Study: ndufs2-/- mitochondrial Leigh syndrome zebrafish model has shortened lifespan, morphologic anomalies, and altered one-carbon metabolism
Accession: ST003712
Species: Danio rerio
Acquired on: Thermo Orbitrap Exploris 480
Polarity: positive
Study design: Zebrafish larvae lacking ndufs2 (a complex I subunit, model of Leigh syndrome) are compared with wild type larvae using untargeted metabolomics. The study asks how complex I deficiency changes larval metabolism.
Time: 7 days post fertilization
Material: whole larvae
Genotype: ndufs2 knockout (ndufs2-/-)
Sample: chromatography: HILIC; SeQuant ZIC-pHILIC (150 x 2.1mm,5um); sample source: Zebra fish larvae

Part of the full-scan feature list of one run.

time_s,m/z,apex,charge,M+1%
498,345.141,2.0e5,-,-
498,282.076,1.5e5,-,-
498,587.159,1.4e5,-,-
500,511.098,1.5e6,1,19
500,288.120,1.4e6,1,13
500,333.178,1.2e6,1,19
500,672.182,5.7e5,1,19
500,694.164,2.3e5,-,-
500,533.080,1.9e5,-,-
500,378.072,1.6e5,-,-
501,375.099,1.5e6,1,12
501,117.030,1.0e6,-,-
501,270.101,1.0e6,-,-
501,172.072,6.2e5,-,-
501,178.059,6.0e5,-,-
501,527.072,5.3e5,-,-
501,285.120,4.3e5,-,-
501,306.094,3.9e5,-,-
501,264.040,1.8e5,-,-
501,435.037,1.6e5,-,-
501,139.012,1.6e5,-,-
501,125.071,1.3e5,-,-
501,290.270,1.1e5,-,-
501,102.092,8.7e4,-,-
503,184.072,1.5e6,-,-
503,221.026,6.4e5,-,-
503,237.000,4.9e5,-,-
503,273.109,3.3e5,-,-
503,200.041,2.9e5,-,-
503,177.065,2.1e5,-,-
503,83.022,1.8e5,-,-
503,289.140,1.7e5,-,-
503,98.996,1.3e5,-,-
503,419.063,1.3e5,-,-
503,804.387,1.2e5,-,-
503,252.974,1.1e5,-,-
503,216.015,1.0e5,-,-
504,293.099,5.7e5,-,-
504,507.100,3.3e5,-,-
504,298.102,3.2e5,-,-
504,480.102,2.8e5,-,-
504,314.076,2.4e5,-,-
504,451.108,2.2e5,-,-
504,1048.175,1.8e5,-,-
504,573.227,1.7e5,-,-
504,202.155,1.5e5,-,-
504,217.082,1.2e5,-,-
504,311.091,1.1e5,-,-
504,230.141,1.0e5,-,-
505,275.053,1.6e6,-,-
505,205.082,1.4e6,-,-
505,270.109,6.0e5,-,-
505,331.055,5.3e5,-,-
505,275.136,3.7e5,-,-
505,304.115,3.2e5,-,-
505,164.056,3.2e5,-,-
505,341.171,2.8e5,-,-
505,136.062,2.7e5,-,-
505,403.133,2.6e5,-,-
505,1176.332,2.6e5,-,-
505,346.021,1.7e5,-,-
505,514.112,1.5e5,-,-
505,502.084,1.3e5,-,-
505,650.397,1.1e5,-,-
507,331.046,1.2e6,1,13
507,166.108,1.1e6,-,-
507,249.109,4.7e5,-,-
507,244.093,2.3e5,-,-
507,181.029,2.1e5,-,-
507,289.115,2.1e5,-,-
507,1051.721,1.6e5,-,-
507,326.097,1.5e5,-,-
507,233.077,1.4e5,-,-
507,342.071,1.4e5,-,-
507,256.093,1.3e5,-,-
507,248.161,1.2e5,-,-
507,319.120,1.2e5,-,-
507,685.204,7.9e4,-,-
508,271.104,8.2e5,-,-
508,315.068,4.1e5,-,-
508,425.045,3.9e5,-,-
508,367.095,3.6e5,-,-
508,246.157,3.1e5,-,-
508,248.113,3.0e5,-,-
508,911.539,2.7e5,-,-
508,190.071,2.4e5,-,-
508,262.152,2.3e5,-,-
508,204.135,2.2e5,-,-
508,234.078,2.1e5,-,-
508,217.094,1.8e5,-,-
508,84.081,1.8e5,-,-
508,174.076,1.7e5,-,-
508,146.165,1.2e5,-,-
508,1175.580,9.5e4,-,-
510,259.129,2.0e6,-,-
510,278.124,7.7e5,-,-
510,888.536,4.8e5,-,-
510,219.098,4.5e5,-,-
510,482.188,4.0e5,-,-
510,218.150,3.1e5,-,-
